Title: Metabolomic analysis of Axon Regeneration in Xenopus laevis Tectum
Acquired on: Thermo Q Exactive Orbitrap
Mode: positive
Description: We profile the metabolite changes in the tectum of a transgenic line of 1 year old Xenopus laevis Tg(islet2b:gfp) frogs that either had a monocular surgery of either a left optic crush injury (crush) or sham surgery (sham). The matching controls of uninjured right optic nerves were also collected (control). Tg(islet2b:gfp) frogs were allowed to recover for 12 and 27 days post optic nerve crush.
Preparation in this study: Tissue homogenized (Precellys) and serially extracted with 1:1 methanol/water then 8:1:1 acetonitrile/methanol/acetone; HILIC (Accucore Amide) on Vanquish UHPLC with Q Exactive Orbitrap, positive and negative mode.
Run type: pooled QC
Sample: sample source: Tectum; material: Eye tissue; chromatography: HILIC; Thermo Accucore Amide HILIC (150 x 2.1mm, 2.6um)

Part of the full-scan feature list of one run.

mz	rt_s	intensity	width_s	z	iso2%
233.0782	16	1.4e5	10	-	-
699.4257	16	1.4e5	8	-	-
481.2604	16	1.4e5	4	-	-
625.3902	16	1.4e5	4	-	-
240.1800	16	1.4e5	7	-	-
285.3274	16	1.3e5	9	-	-
786.4746	16	1.3e5	8	1	37
516.3881	16	1.3e5	4	-	-
81.9883	16	1.3e5	7	-	-
212.1488	16	1.2e5	8	-	-
506.3232	16	1.2e5	8	1	34
665.4647	16	1.2e5	9	-	-
615.3255	16	1.2e5	8	-	-
389.2562	16	1.1e5	8	-	-
700.4185	16	1.1e5	7	1	-
494.3159	16	1.1e5	9	-	-
560.4141	16	1.0e5	8	-	-
313.3204	16	1.0e5	7	-	-
550.3493	16	9.8e4	8	1	38
205.1907	16	9.7e4	7	-	-
336.2735	16	9.1e4	7	-	-
545.2445	16	8.9e4	10	-	-
268.2110	16	8.7e4	5	-	-
416.2842	16	8.4e4	8	-	-
71.0820	16	8.0e4	4	-	-
796.5398	16	7.9e4	8	1	-
169.1332	16	7.7e4	8	-	-
115.1230	16	7.4e4	4	-	-
387.0863	16	7.4e4	9	-	-
669.4169	16	7.3e4	9	-	-
405.0523	16	7.0e4	9	-	-
425.2862	16	6.9e4	9	-	-
303.1409	16	6.8e4	7	-	-
445.3340	16	6.7e4	7	-	-
428.3360	16	6.6e4	8	-	-
173.0782	16	6.4e4	9	-	-
525.2870	16	6.2e4	8	-	-
462.2965	16	6.1e4	5	-	-
389.2500	16	5.9e4	9	-	-
582.3678	16	5.8e4	6	-	-
338.1489	16	5.7e4	9	-	-
205.0791	16	5.7e4	13	-	-
660.3550	16	5.7e4	12	-	-
594.3752	16	5.2e4	8	-	-
196.2055	17	2.3e5	9	-	-
564.3572	17	1.3e5	5	1	-
296.2423	17	8.6e4	3	-	-
140.1260	17	6.5e4	4	-	-
222.1694	17	6.0e4	4	-	-
617.4349	17	5.0e4	6	-	-
87.0920	25	3.1e5	5	-	-
121.0161	25	1.0e5	4	-	-
82.0530	25	7.2e4	5	-	-
652.4095	25	6.8e4	6	-	-
414.3356	25	6.4e4	5	-	-
468.3880	25	6.0e4	5	-	-
119.1179	26	7.9e5	4	-	-
69.0454	26	7.1e5	4	-	-
103.0950	26	7.0e5	4	-	-
453.2085	26	6.6e5	4	1	-
641.3646	26	6.4e5	4	1	-
675.3257	26	5.8e5	4	1	33
81.0452	26	5.2e5	4	-	-
160.1329	26	4.7e5	4	-	-
497.2347	26	4.6e5	4	-	-
102.1280	26	4.3e5	4	-	-
90.9770	26	4.2e5	5	-	-
685.3909	26	4.2e5	4	1	-
123.0791	26	4.1e5	4	-	-
100.1124	26	4.1e5	4	-	-
150.1275	26	3.7e5	4	-	-
571.2994	26	3.5e5	4	1	29
121.9744	26	3.5e5	4	-	-
330.3146	26	3.5e5	4	-	-
174.1486	26	3.4e5	4	-	-
370.3671	26	3.2e5	4	-	-
140.0679	26	3.2e5	4	-	-
729.4170	26	3.1e5	4	-	-
106.0459	26	2.9e5	4	-	-
117.1023	26	2.8e5	4	-	-
280.2994	26	2.7e5	4	-	-
615.3257	26	2.6e5	4	1	45
165.1384	26	2.6e5	4	-	-
145.1333	26	2.6e5	6	-	-
625.3907	26	2.4e5	4	1	-
763.3779	26	2.1e5	5	-	-
773.4431	26	2.1e5	6	-	-
439.2211	26	2.0e5	4	-	-
102.0552	26	2.0e5	4	-	-
405.2600	26	2.0e5	4	-	-
659.3515	26	1.9e5	4	-	-
181.1332	26	1.9e5	7	-	-
807.4035	26	1.9e5	4	-	-
108.0810	26	1.8e5	5	-	-
134.0961	26	1.7e5	5	-	-
101.1076	26	1.6e5	6	-	-
585.2870	26	1.6e5	5	-	-
97.0764	26	1.5e5	4	-	-
94.0655	26	1.5e5	6	-	-
81.9883	26	1.5e5	4	-	-
115.1230	26	1.3e5	5	-	-
106.0653	26	1.3e5	6	-	-
90.0917	26	1.2e5	7	-	-
340.2571	26	1.1e5	4	-	-
176.1431	26	1.1e5	5	-	-
550.6271	26	1.0e5	4	-	-
244.2267	26	9.4e4	6	-	-
347.1666	26	9.1e4	4	-	-
97.0400	26	7.8e4	7	-	-
394.3222	26	5.7e4	4	-	-
614.4823	26	5.1e4	6	-	-
393.2084	27	8.1e5	4	1	-
296.2941	27	8.0e5	4	1	-
631.2996	27	8.0e5	4	1	28
308.2424	27	7.9e5	4	1	-
141.1384	27	7.8e5	4	-	-
478.2918	27	7.8e5	5	1	22
202.1798	27	7.7e5	4	-	-
215.1250	27	7.6e5	4	-	-
129.1385	27	7.2e5	4	-	-
146.9801	27	7.2e5	4	-	-
312.2888	27	7.2e5	4	1	-
493.3124	27	7.1e5	4	1	-
182.1900	27	7.0e5	4	-	-
314.3045	27	6.9e5	4	1	-
708.4876	27	6.8e5	5	1	-
195.1224	27	6.8e5	3	-	-
520.3315	27	6.6e5	5	1	-
242.2837	27	6.6e5	4	1	-
270.2785	27	6.4e5	4	-	-
340.3202	27	6.2e5	4	1	-
509.2865	27	6.1e5	4	1	-
348.3252	27	6.1e5	4	1	-
372.2582	27	5.9e5	4	1	-
472.3621	27	5.9e5	4	1	-
366.2913	27	5.9e5	4	1	30
277.1043	27	5.9e5	4	-	-
543.2474	27	5.7e5	4	1	42
212.1488	27	5.7e5	4	-	-
368.3514	27	5.6e5	4	-	-
742.4485	27	5.5e5	4	1	27
356.3150	27	5.5e5	3	-	-
331.2082	27	5.5e5	4	-	-
368.4242	27	5.3e5	4	1	-
437.2346	27	5.3e5	5	1	-
719.3518	27	5.2e5	4	1	27
506.3232	27	5.1e5	4	1	24
537.3385	27	5.0e5	4	1	-
527.2734	27	4.8e5	4	1	24
239.1484	27	4.8e5	4	-	-
449.2862	27	4.7e5	4	-	-
516.3883	27	4.7e5	4	1	-
127.1229	27	4.6e5	4	-	-
483.2473	27	4.6e5	4	-	-
251.1848	27	4.6e5	4	-	-
137.0456	27	4.5e5	5	-	-
233.0781	27	4.4e5	5	-	-
296.2425	27	4.4e5	4	-	-
336.2735	27	4.3e5	4	-	-
205.1907	27	4.2e5	4	-	-
114.0663	27	4.2e5	4	-	-
173.0781	27	4.2e5	5	-	-
193.1810	27	4.1e5	4	-	-
338.2600	27	4.1e5	4	-	-
313.3204	27	4.1e5	3	-	-
188.1642	27	4.0e5	5	-	-
270.3148	27	4.0e5	4	-	-
564.3575	27	4.0e5	5	1	-
302.2836	27	3.9e5	4	-	-
91.0545	27	3.9e5	4	-	-
285.3274	27	3.9e5	5	1	-
156.0418	27	3.9e5	5	-	-
158.1537	27	3.8e5	4	-	-
258.2785	27	3.6e5	4	-	-
114.1278	27	3.6e5	4	-	-
374.3407	27	3.5e5	4	1	-
541.2608	27	3.5e5	4	-	-
581.3646	27	3.4e5	4	1	-
550.3493	27	3.3e5	4	1	29
222.1696	27	3.3e5	4	-	-
122.0964	27	3.3e5	4	-	-
136.1119	27	3.2e5	5	-	-
172.9794	27	3.2e5	4	-	-
786.4746	27	3.2e5	5	1	14
560.4143	27	3.1e5	3	-	-
255.1561	27	3.1e5	5	-	-
254.2836	27	3.1e5	3	-	-
250.2008	27	3.0e5	6	-	-
416.2843	27	3.0e5	4	-	-
144.1381	27	3.0e5	4	-	-
312.3617	27	3.0e5	4	-	-
371.0914	27	3.0e5	4	-	-
120.0808	27	2.9e5	5	-	-
428.3360	27	2.9e5	5	-	-
752.5137	27	2.9e5	5	1	-
481.2608	27	2.9e5	4	-	-
172.1692	27	2.9e5	6	-	-
465.2603	27	2.9e5	5	-	-
169.1696	27	2.9e5	5	-	-
499.2211	27	2.7e5	4	-	-
